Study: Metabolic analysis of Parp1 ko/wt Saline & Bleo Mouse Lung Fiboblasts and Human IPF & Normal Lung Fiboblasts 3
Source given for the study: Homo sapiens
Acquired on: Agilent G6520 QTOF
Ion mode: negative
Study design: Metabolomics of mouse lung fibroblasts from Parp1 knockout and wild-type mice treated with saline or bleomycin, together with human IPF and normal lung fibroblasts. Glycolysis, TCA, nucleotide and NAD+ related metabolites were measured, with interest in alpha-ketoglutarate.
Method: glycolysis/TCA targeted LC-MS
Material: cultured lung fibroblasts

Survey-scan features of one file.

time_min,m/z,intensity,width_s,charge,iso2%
12.05,778.961,8.3e2,11,-,-
12.05,283.064,8.1e2,22,-,-
12.07,509.018,3.3e3,74,-,-
12.07,856.963,2.2e3,52,-,-
12.07,750.932,1.8e3,8,-,-
12.07,984.000,1.2e3,11,-,-
12.07,296.926,1.2e3,98,-,-
12.07,553.032,1.0e3,35,-,-
12.07,1066.985,9.3e2,15,-,-
12.07,462.930,8.7e2,6,-,-
12.09,562.914,1.0e3,7,-,-
12.09,773.964,9.7e2,11,-,-
12.10,484.979,2.2e3,54,-,-
12.10,936.954,1.4e3,24,-,-
12.10,926.932,7.7e2,14,-,-
12.12,316.891,1.0e3,12,-,-
12.12,914.903,1.0e3,8,-,-
12.12,337.235,9.4e2,65,-,-
12.12,314.888,9.1e2,11,-,-
12.12,730.898,9.0e2,36,-,-
12.12,810.865,7.9e2,21,-,-
12.12,253.033,7.8e2,6,-,-
12.12,756.937,7.5e2,8,-,-
12.14,468.944,2.6e3,93,-,-
12.14,820.991,2.5e3,61,1,-
12.14,127.001,2.3e3,98,-,-
12.14,504.936,1.9e3,9,-,-
12.14,256.930,1.5e3,27,-,-
12.14,912.932,1.4e3,26,-,-
12.14,566.974,9.4e2,9,-,-
12.14,657.992,8.7e2,27,-,-
12.15,143.021,3.1e3,96,-,-
12.15,307.026,1.4e3,75,-,-
12.15,526.902,1.3e3,9,-,-
12.15,59.084,1.3e3,102,-,-
12.15,1042.966,1.2e3,12,-,-
12.15,537.012,9.3e2,59,-,-
12.17,890.879,9.1e2,23,-,-
12.17,635.033,8.6e2,40,-,-
12.19,373.009,1.7e3,64,-,-
